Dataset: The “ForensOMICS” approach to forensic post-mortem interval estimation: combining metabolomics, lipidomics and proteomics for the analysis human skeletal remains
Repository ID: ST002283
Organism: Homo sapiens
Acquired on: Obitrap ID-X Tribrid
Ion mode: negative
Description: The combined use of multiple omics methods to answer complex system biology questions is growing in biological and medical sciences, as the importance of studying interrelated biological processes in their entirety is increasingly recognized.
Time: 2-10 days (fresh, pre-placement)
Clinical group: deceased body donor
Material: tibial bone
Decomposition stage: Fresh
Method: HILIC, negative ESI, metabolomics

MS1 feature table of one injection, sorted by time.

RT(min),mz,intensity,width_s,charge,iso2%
12.15,848.6695,4.5e4,21,1,-
12.16,559.3446,1.4e5,19,1,-
12.16,873.6075,6.8e4,17,-,-
12.16,412.1211,6.0e4,21,-,-
12.16,726.3845,4.6e4,17,-,-
12.17,640.8368,8.3e4,18,-,-
12.17,634.8199,6.0e4,18,-,-
12.17,776.8113,4.5e4,16,-,-
12.18,718.8529,7.3e4,17,-,-
12.18,500.8490,4.4e4,19,-,-
12.20,650.8658,1.1e5,19,-,-
12.20,780.8230,5.1e4,18,-,-
12.21,702.8071,4.9e4,18,-,-
12.21,574.8471,4.7e4,18,-,-
12.21,831.5605,4.5e4,17,1,34
12.22,712.8359,7.2e4,18,-,-
12.22,946.6486,5.5e4,12,1,-
12.22,979.7590,5.1e4,14,-,-
12.23,910.6803,1.0e5,16,-,-
12.23,508.3477,8.8e4,16,1,-
12.23,483.3262,8.2e4,15,-,-
12.23,874.6128,5.4e4,17,-,-
12.24,481.3288,2.1e5,15,-,-
12.24,368.8880,1.4e5,26,1,-
12.24,644.8488,1.1e5,19,-,-
12.24,510.8793,8.9e4,19,-,-
12.24,753.5451,7.9e4,16,1,-
12.24,578.8663,7.9e4,18,-,-
12.24,439.2817,7.5e4,16,1,-
12.24,912.6786,5.4e4,10,-,-
12.24,411.2684,4.8e4,18,-,-
12.24,903.5993,4.5e4,14,-,-
12.25,394.2612,9.3e4,17,-,-
12.25,894.6496,6.3e4,15,1,50
12.25,936.6969,4.5e4,15,1,39
12.26,795.5919,1.3e5,16,1,54
12.26,438.8722,4.8e4,21,-,-
12.27,436.8751,1.2e5,23,-,-
12.27,708.8240,6.3e4,16,-,-
12.27,562.8206,4.9e4,18,-,-
12.27,1119.8822,4.6e4,19,-,-
12.28,909.6776,1.4e5,15,-,-
12.28,825.5845,1.2e5,16,1,64
12.28,572.8496,1.1e5,20,-,-
12.28,911.6775,1.1e5,14,-,-
12.28,977.7576,8.3e4,14,1,-
12.28,482.3313,6.6e4,16,-,-
12.28,530.3684,5.6e4,19,-,-
12.28,755.5438,4.7e4,14,-,-
12.29,945.6454,9.1e4,14,-,-
12.30,442.8920,1.2e5,21,-,-
12.30,638.8301,4.9e4,20,-,-
12.31,514.8913,2.5e5,23,-,-
12.31,374.9049,1.1e5,22,-,-
12.52,368.8879,1.5e5,22,1,-
12.54,530.3683,6.4e4,19,-,-
12.55,559.3445,1.4e5,20,-,-
12.55,808.7730,5.5e4,6,1,-
12.55,506.8598,5.1e4,20,-,-
12.57,780.8229,4.6e4,18,-,-
12.60,436.8750,1.4e5,21,-,-
12.61,702.8069,4.8e4,17,-,-
12.62,712.8359,7.2e4,19,-,-
12.62,438.8722,5.0e4,21,-,-
12.62,770.7939,4.4e4,17,-,-
12.63,520.9082,1.2e5,21,1,-
12.64,718.8530,7.1e4,18,-,-
12.67,374.9049,1.1e5,21,-,-
12.67,566.8326,6.5e4,20,-,-
12.68,650.8658,1.2e5,18,-,-
12.68,634.8197,6.8e4,19,-,-
12.69,510.8793,1.1e5,19,-,-
12.69,588.8953,9.2e4,20,-,-
12.69,939.6270,6.0e4,20,-,-
12.69,370.2424,5.2e4,17,-,-
12.70,658.3974,1.6e5,19,-,-
12.70,795.5920,1.2e5,16,-,-
12.70,640.8367,9.2e4,18,-,-
12.70,578.8662,8.1e4,19,-,-
12.70,979.7581,7.9e4,8,-,-
12.70,498.8456,6.3e4,20,-,-
12.70,560.3471,6.1e4,18,1,-
12.70,1119.8818,5.5e4,15,-,-
12.70,411.2684,5.3e4,18,-,-
12.70,831.5605,4.8e4,9,1,-
12.70,574.8470,4.8e4,20,-,-
12.70,988.6955,4.7e4,9,-,-
12.70,726.3845,4.6e4,18,1,-
12.70,642.3761,4.5e4,14,-,-
12.71,481.3288,2.3e5,17,1,37
12.71,576.8614,1.4e5,21,-,-
12.71,394.2612,1.0e5,18,1,-
12.71,439.2817,9.4e4,17,-,-
12.71,753.5449,7.2e4,17,-,-
12.71,871.6311,6.2e4,14,-,-
12.71,936.6968,5.1e4,10,1,-
12.71,981.6747,5.0e4,20,-,-
12.71,370.8849,4.9e4,22,-,-
12.71,617.3528,4.5e4,18,-,-
12.71,409.2892,4.5e4,17,-,-
12.71,977.7575,1.1e5,15,-,-
12.71,568.8350,4.7e4,20,-,-
12.72,369.2394,2.2e5,18,-,-
12.72,368.2452,1.4e5,18,-,-
12.72,508.3476,8.9e4,17,1,-
12.72,1091.8441,5.1e4,8,1,-
12.72,630.8076,4.9e4,18,-,-
12.73,442.8920,1.1e5,20,-,-
12.73,980.7603,4.4e4,9,-,-
12.74,504.8626,1.5e5,20,1,-
12.74,945.6457,1.3e5,8,1,-
12.74,644.8487,1.1e5,20,-,-
12.74,978.7602,9.6e4,8,-,-
12.74,894.6496,8.7e4,16,1,-
12.74,659.3996,7.8e4,18,-,-
12.74,987.6928,5.9e4,7,-,-
12.74,873.6077,5.8e4,17,1,-
12.74,517.2978,5.7e4,21,-,-
12.74,646.8535,5.5e4,18,-,-
12.74,562.8205,5.2e4,19,-,-
12.75,909.6776,1.8e5,16,1,66
12.75,508.8743,1.6e5,22,-,-
12.75,572.8495,1.2e5,19,-,-
12.75,796.5943,8.9e4,10,1,-
12.75,765.5756,5.8e4,19,-,-
12.75,1120.8844,5.1e4,12,1,34
12.75,754.5476,4.8e4,9,-,-
12.75,500.8492,4.8e4,18,-,-
12.76,514.8913,2.7e5,21,-,-
12.76,582.8783,1.8e5,20,1,-
12.76,648.3684,7.1e4,16,-,-
12.76,708.8240,6.4e4,18,-,-
12.76,776.8108,5.0e4,18,-,-
12.76,638.8295,4.8e4,20,-,-
12.76,430.8580,4.8e4,21,-,-
12.77,494.8336,5.4e4,20,-,-
12.78,452.9208,1.9e5,23,-,-
12.85,359.2608,5.0e4,4,-,-
13.02,880.6620,2.6e5,43,1,-
13.02,979.6723,1.0e5,47,1,-
13.03,945.6457,1.0e5,11,1,37
13.03,894.6495,8.5e4,14,1,38
13.12,797.5910,7.2e4,21,1,-
13.17,977.7576,1.4e5,20,-,-
13.19,979.7582,9.1e4,20,-,-
13.20,1049.7970,5.3e4,17,1,83
13.20,1093.8447,5.2e4,17,1,37
13.21,988.6955,6.7e4,10,-,-
13.21,825.5843,4.8e4,20,-,-
13.23,1091.8437,6.4e4,20,1,-
13.24,936.6966,7.5e4,20,-,-
13.24,980.7598,6.5e4,19,-,-
13.48,912.6784,1.0e5,25,-,-
13.50,913.6780,4.5e4,25,-,-
13.56,911.6774,1.6e5,26,-,-
13.60,936.6964,7.2e4,23,-,-
13.64,937.6997,5.7e4,25,-,-
13.65,909.6776,2.7e5,26,1,-
13.65,987.6928,7.4e4,26,-,-
13.65,1077.8340,5.6e4,45,-,-
13.71,988.6957,6.0e4,25,-,-
13.78,978.7604,1.5e5,61,-,-
13.87,979.7580,1.3e5,59,-,-
13.89,1078.8372,5.6e4,45,-,-
14.01,988.7892,1.9e5,86,-,-
14.04,977.7576,1.7e5,61,-,-
14.05,989.7897,9.1e4,64,-,-
14.08,980.7596,7.2e4,59,-,-
14.13,987.7864,2.4e5,86,-,-
14.33,1121.8849,4.9e4,58,-,-
14.42,1119.8807,9.6e4,56,-,-
14.44,1109.8541,4.8e4,46,-,-
14.45,1120.8841,7.8e4,47,-,-
